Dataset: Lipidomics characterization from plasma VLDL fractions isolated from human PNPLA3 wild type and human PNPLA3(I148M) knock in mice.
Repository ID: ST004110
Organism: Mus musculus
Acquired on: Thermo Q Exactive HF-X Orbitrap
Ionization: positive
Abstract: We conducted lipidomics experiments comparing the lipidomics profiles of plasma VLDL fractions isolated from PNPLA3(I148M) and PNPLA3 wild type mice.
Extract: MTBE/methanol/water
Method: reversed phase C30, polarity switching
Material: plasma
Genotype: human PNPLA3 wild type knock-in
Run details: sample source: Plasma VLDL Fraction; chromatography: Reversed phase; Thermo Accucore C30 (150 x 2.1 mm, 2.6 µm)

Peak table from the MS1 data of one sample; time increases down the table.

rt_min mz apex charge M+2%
17.16 679.635 1.2e5 - -
17.19 546.286 1.6e5 - -
17.19 668.618 1.5e5 - -
17.19 341.112 1.2e5 - -
17.19 277.202 1.0e5 - -
17.21 335.219 1.6e5 - -
17.21 497.425 1.3e5 - -
17.21 256.087 1.2e5 - -
17.22 221.176 2.1e5 - -
17.22 264.181 1.4e5 - -
17.22 392.288 1.4e5 - -
17.22 302.234 1.3e5 - -
17.22 689.643 1.2e5 - -
17.22 272.970 1.2e5 - -
17.22 282.117 1.2e5 - -
17.22 266.147 1.1e5 - -
17.22 660.610 1.1e5 - -
17.23 787.668 2.5e5 - -
17.23 723.516 1.6e5 - -
17.23 293.197 1.0e5 - -
17.23 229.191 1.0e5 - -
17.23 740.578 9.9e4 - -
17.26 661.661 1.3e5 - -
17.26 372.280 1.3e5 - -
17.28 601.472 1.3e5 - -
17.28 283.070 1.3e5 - -
17.28 267.193 1.1e5 - -
17.29 390.298 1.3e5 - -
17.31 214.050 2.0e5 - -
17.31 307.188 1.2e5 - -
17.31 256.191 1.2e5 - -
17.31 430.364 1.1e5 - -
17.32 425.287 2.3e5 - -
17.32 303.254 1.0e5 - -
17.34 214.090 1.2e5 - -
17.34 496.385 1.1e5 - -
17.35 517.509 1.5e5 - -
17.35 409.255 1.2e5 - -
17.37 456.420 2.3e5 - -
17.37 748.521 1.6e5 - -
17.37 204.124 1.1e5 - -
17.38 378.321 1.2e5 - -
17.41 221.101 1.5e5 - -
17.41 270.156 1.3e5 - -
17.41 274.201 1.3e5 - -
17.41 327.008 1.3e5 - -
17.41 228.117 1.2e5 - -
17.41 265.132 1.1e5 - -
17.41 430.364 1.1e5 - -
17.41 537.526 1.1e5 - -
17.43 321.264 1.3e5 - -
17.43 323.183 1.3e5 - -
17.43 577.515 1.3e5 - -
17.43 277.202 1.1e5 - -
17.43 211.144 1.1e5 - -
17.43 341.230 1.1e5 - -
17.44 453.398 1.6e5 - -
17.44 222.171 1.3e5 - -
17.44 541.451 1.3e5 - -
17.44 207.149 1.2e5 - -
17.44 286.238 1.2e5 - -
17.44 668.619 1.0e5 - -
17.45 278.160 1.4e5 - -
17.45 354.285 1.2e5 - -
17.45 732.548 1.2e5 - -
17.47 305.029 1.4e5 - -
17.47 263.149 1.2e5 - -
17.48 373.183 1.4e5 - -
17.48 726.463 1.2e5 - -
17.50 615.581 3.2e5 1 -
17.50 593.598 3.0e5 - -
17.50 311.145 1.4e5 - -
17.50 790.590 1.3e5 - -
17.51 281.172 1.5e5 - -
17.53 214.180 1.5e5 - -
17.53 341.157 1.4e5 - -
17.53 315.123 1.3e5 - -
17.53 770.690 1.3e5 - -
17.53 320.256 1.1e5 - -
17.54 366.139 1.4e5 - -
17.54 339.214 1.3e5 - -
17.54 261.242 1.2e5 - -
17.54 216.146 1.1e5 - -
17.54 487.361 1.0e5 - -
17.56 390.298 1.5e5 - -
17.56 240.190 1.4e5 - -
17.56 307.031 1.1e5 - -
17.57 766.656 4.3e5 1 -
17.57 212.176 1.2e5 - -
17.59 291.254 1.4e5 - -
17.60 771.612 3.5e5 1 -
17.60 503.494 2.3e5 - -
17.60 413.324 1.4e5 - -
17.60 792.672 1.4e5 - -
17.60 295.224 1.3e5 - -
17.60 276.157 1.1e5 - -
17.60 251.223 1.0e5 - -
17.62 227.212 1.5e5 - -
17.62 1033.306 1.4e5 - -
17.62 217.120 1.3e5 - -
17.62 732.548 1.2e5 - -
17.62 759.674 1.0e5 - -
17.63 407.335 1.3e5 - -
17.63 343.246 1.1e5 - -
17.65 313.162 1.8e5 - -
17.65 211.093 1.5e5 - -
17.65 210.085 1.4e5 - -
17.65 266.223 1.3e5 - -
17.65 378.321 1.2e5 - -
17.65 283.070 1.2e5 - -
17.65 368.316 1.1e5 - -
17.66 716.552 1.2e5 - -
17.66 218.108 1.1e5 - -
17.67 956.877 2.1e5 - -
17.67 634.633 1.4e5 - -
17.67 293.197 1.3e5 - -
17.67 706.594 1.2e5 - -
17.67 335.219 1.2e5 - -
17.67 365.192 1.2e5 - -
17.69 564.534 2.8e5 - -
17.69 919.880 1.7e5 - -
17.69 214.180 1.2e5 - -
17.69 549.483 1.2e5 - -
17.70 497.425 1.7e5 - -
17.70 517.510 1.4e5 - -
17.70 340.332 1.4e5 - -
17.70 496.385 1.3e5 - -
17.70 240.153 1.2e5 - -
17.72 339.214 1.3e5 - -
17.72 557.446 1.2e5 - -
17.73 297.167 1.7e5 - -
17.73 222.135 1.7e5 - -
17.73 203.150 1.4e5 - -
17.73 207.149 1.2e5 - -
17.73 210.098 1.0e5 - -
17.75 277.202 1.3e5 - -
17.76 241.070 1.3e5 - -
17.76 261.196 1.2e5 - -
17.76 430.364 1.1e5 - -
17.78 676.603 3.4e5 1 -
17.78 719.650 1.7e5 - -
17.78 965.865 1.7e5 - -
17.78 637.625 1.6e5 - -
17.78 620.599 1.3e5 - -
17.78 266.148 1.3e5 - -
17.79 244.140 1.8e5 - -
17.79 249.146 1.4e5 - -
17.81 537.526 1.2e5 - -
17.82 331.209 1.4e5 - -
17.82 279.158 1.4e5 - -
17.82 494.476 1.4e5 - -
17.82 354.285 1.2e5 - -
17.82 552.478 1.2e5 - -
17.84 214.180 1.3e5 - -
17.84 1071.940 1.2e5 - -
17.84 278.160 1.1e5 - -
17.85 333.240 1.8e5 - -
17.85 703.540 1.3e5 - -
17.85 483.272 1.1e5 - -
17.86 210.179 2.4e5 - -
17.86 228.146 1.5e5 - -
17.86 323.219 1.5e5 - -
17.86 723.515 1.4e5 - -
17.86 378.321 1.4e5 - -
17.86 294.228 1.3e5 - -
17.86 274.201 1.2e5 - -
17.88 235.191 1.2e5 - -
17.88 667.663 1.1e5 - -
17.88 238.166 1.0e5 - -
17.89 252.145 1.9e5 - -
17.89 277.069 1.6e5 - -
17.89 679.635 1.4e5 - -
17.89 364.305 1.2e5 - -
17.89 219.124 1.1e5 - -
17.91 534.544 3.0e5 - -
17.91 452.358 1.8e5 - -
17.91 240.153 1.5e5 - -
17.91 263.149 1.3e5 - -
17.91 210.099 1.3e5 - -
17.91 321.264 1.2e5 - -
17.91 559.556 1.1e5 - -
17.92 302.234 1.6e5 - -
17.92 476.307 1.5e5 - -
17.92 372.280 1.5e5 - -
17.92 496.385 1.4e5 - -
17.92 341.157 1.4e5 - -
17.92 251.125 1.4e5 - -
17.92 261.242 1.3e5 - -
17.92 281.160 1.2e5 - -
17.92 266.147 1.1e5 - -
17.92 740.578 1.1e5 - -
17.92 208.144 1.0e5 - -
17.94 453.398 1.5e5 - -
17.94 271.176 1.5e5 - -
17.94 343.246 1.3e5 - -
17.94 315.122 1.3e5 - -
17.94 251.223 1.1e5 - -
17.95 1026.932 2.2e5 - -
17.95 665.599 1.8e5 - -
17.95 1011.917 1.5e5 - -
17.95 430.364 1.5e5 - -
17.97 229.105 1.6e5 - -
17.97 263.187 1.2e5 - -
17.97 601.472 1.1e5 - -
17.97 541.451 1.1e5 - -
17.98 744.593 1.8e5 - -
17.98 274.201 1.2e5 - -
17.98 668.618 1.2e5 - -
17.98 648.630 1.2e5 - -
17.98 222.171 1.2e5 - -
18.00 241.202 2.8e5 - -
18.00 283.187 1.7e5 - -
18.00 245.172 1.4e5 - -
18.00 740.700 1.3e5 - -
18.01 748.522 1.6e5 - -
18.01 282.117 1.5e5 - -
18.01 258.156 1.5e5 - -
18.01 283.070 1.3e5 - -
18.01 1071.940 1.2e5 - -
18.01 365.192 1.2e5 - -
18.01 245.161 1.1e5 - -
18.01 381.341 1.1e5 - -
18.01 203.150 1.1e5 - -
18.03 766.717 1.0e5 - -
18.04 335.978 1.3e5 - -
18.04 294.228 1.2e5 - -
18.06 261.196 1.4e5 - -
18.06 207.149 1.1e5 - -
18.07 271.176 1.3e5 - -
18.07 305.157 1.1e5 - -
18.10 264.181 1.3e5 - -
18.10 407.335 1.2e5 - -
18.11 338.217 1.7e5 - -
18.11 770.690 1.6e5 - -
18.11 293.209 1.5e5 - -
18.13 1125.335 1.5e5 - -
18.13 759.673 1.3e5 - -
18.13 590.607 1.2e5 - -
18.14 714.689 2.8e5 - -
18.14 546.286 1.8e5 - -
18.17 297.204 1.5e5 - -
18.17 241.070 1.4e5 - -
18.17 295.224 1.3e5 - -
18.17 557.446 1.0e5 - -
18.19 761.672 1.9e5 - -
18.19 341.157 1.6e5 - -
18.20 740.578 1.8e5 - -
18.20 313.162 1.5e5 - -
18.20 506.513 1.4e5 - -
18.20 210.099 1.4e5 - -
18.20 497.425 1.4e5 - -
18.20 203.150 1.3e5 - -
18.20 496.385 1.2e5 - -
18.20 373.183 1.1e5 - -
18.20 278.160 1.1e5 - -
18.22 378.321 1.3e5 - -
18.22 430.364 1.3e5 - -
18.23 457.277 2.4e5 - -
18.23 240.108 1.1e5 - -
18.25 419.315 1.1e5 - -
18.26 513.420 1.4e5 - -
18.26 327.008 1.1e5 - -
18.26 220.935 1.1e5 - -
18.27 283.070 1.3e5 - -
18.27 732.547 1.3e5 - -
18.27 271.176 1.2e5 - -
18.27 333.240 1.1e5 - -
18.29 281.160 1.2e5 - -
18.29 309.167 1.1e5 - -
18.32 365.192 1.5e5 - -
18.32 294.228 1.2e5 - -
18.32 270.156 1.2e5 - -
18.32 785.688 1.1e5 - -
18.33 240.153 1.6e5 - -
18.33 323.183 1.5e5 - -
18.33 751.633 1.4e5 - -
18.33 258.156 1.4e5 - -
18.33 341.112 1.3e5 - -
18.33 216.146 1.1e5 - -
18.33 235.191 1.1e5 - -
18.33 961.830 1.0e5 - -
18.35 689.643 1.5e5 - -
18.35 214.090 1.4e5 - -
18.35 261.242 1.2e5 - -
18.35 1071.939 1.2e5 - -
18.36 305.029 1.7e5 - -
18.36 815.703 1.6e5 - -
18.36 381.340 1.3e5 - -
18.36 267.193 1.1e5 - -
18.38 281.172 1.3e5 - -
18.39 281.233 1.4e5 - -
18.39 293.197 1.3e5 - -
18.39 240.190 1.3e5 - -
18.39 286.238 1.3e5 - -
18.39 222.171 1.3e5 - -
18.39 251.223 1.1e5 - -
18.39 279.158 1.1e5 - -
18.39 432.238 1.0e5 - -
18.41 814.715 1.3e5 - -
18.41 413.324 1.3e5 - -
18.41 217.120 1.3e5 - -
18.41 220.935 1.3e5 - -
18.41 360.324 1.1e5 - -
18.42 536.523 3.3e5 - -
18.42 414.270 1.6e5 - -
18.42 335.219 1.4e5 - -
18.42 668.618 1.3e5 - -
18.42 278.269 1.1e5 - -
18.44 230.175 1.2e5 - -
18.44 241.070 1.1e5 - -
18.45 222.135 1.4e5 - -
18.45 228.146 1.2e5 - -
18.46 277.202 1.5e5 - -
18.46 248.187 1.5e5 - -
18.46 679.636 1.4e5 - -
18.46 757.694 1.0e5 - -
18.48 1026.931 4.0e5 1 -
18.48 1011.917 2.8e5 1 -
18.48 224.908 1.5e5 - -
18.49 1052.947 2.3e5 1 -
18.49 576.515 1.9e5 - -
18.49 517.510 1.9e5 - -
18.49 240.171 1.8e5 - -
18.49 297.203 1.6e5 - -
18.49 732.547 1.3e5 - -
18.49 249.146 1.3e5 - -
18.51 443.334 3.1e5 - -
18.51 305.029 1.4e5 - -
18.51 261.196 1.2e5 - -
18.52 203.150 1.3e5 - -
18.52 637.625 1.3e5 - -
18.54 230.124 4.1e5 - -
18.54 372.280 2.0e5 - -
18.54 301.126 1.2e5 - -
18.54 307.032 1.0e5 - -
18.54 987.846 1.0e5 - -
18.55 295.224 1.6e5 - -
18.55 785.688 1.3e5 - -
18.55 207.149 1.2e5 - -
18.55 302.234 1.2e5 - -
18.55 723.519 1.2e5 - -
18.57 263.187 1.7e5 - -
18.57 333.240 1.4e5 - -
18.57 204.124 1.4e5 - -
18.57 466.375 1.3e5 - -
18.57 315.122 1.1e5 - -
18.58 476.307 1.1e5 - -
18.58 283.070 1.1e5 - -
18.58 251.125 1.0e5 - -
18.60 297.203 1.3e5 - -
18.60 275.146 1.2e5 - -
18.60 271.176 1.1e5 - -
18.61 205.075 2.3e5 - -
18.61 522.508 1.8e5 - -
18.61 537.526 1.6e5 - -
18.63 294.939 1.6e5 - -
18.63 335.978 1.4e5 - -
18.63 770.690 1.3e5 - -
18.63 337.160 1.3e5 - -
18.64 294.228 1.4e5 - -
18.64 235.191 1.3e5 - -
18.64 590.607 1.2e5 - -
18.65 740.579 1.5e5 - -
18.65 329.157 1.4e5 - -
18.65 995.912 1.3e5 - -
18.65 222.135 1.3e5 - -
18.65 309.167 1.2e5 - -
18.65 251.223 1.1e5 - -
18.65 430.364 1.1e5 - -
18.67 283.187 1.4e5 - -
18.67 513.420 1.3e5 - -
18.67 730.657 1.1e5 - -
18.68 276.157 1.4e5 - -
18.68 668.618 1.3e5 - -
18.68 549.482 1.3e5 - -
18.68 281.160 1.2e5 - -
18.68 295.151 1.2e5 - -
18.70 210.099 1.1e5 - -
18.71 740.701 1.1e5 - -
18.73 751.632 1.6e5 - -
18.73 224.907 1.3e5 - -
18.73 217.120 1.3e5 - -
18.73 281.234 1.3e5 - -
18.73 766.718 1.2e5 - -
18.73 662.664 1.1e5 - -
18.73 279.144 1.1e5 - -
18.73 366.139 1.0e5 - -
18.74 309.203 1.8e5 - -
18.74 267.157 1.6e5 - -
18.76 406.293 1.6e5 - -
18.76 430.364 1.6e5 - -
18.76 746.662 1.5e5 - -
18.76 499.404 1.4e5 - -
18.76 723.519 1.1e5 - -
18.76 273.131 1.1e5 - -
18.77 263.187 1.5e5 - -
18.77 378.321 1.4e5 - -
18.77 785.689 1.3e5 - -
18.77 315.122 1.1e5 - -
18.77 475.393 1.1e5 - -
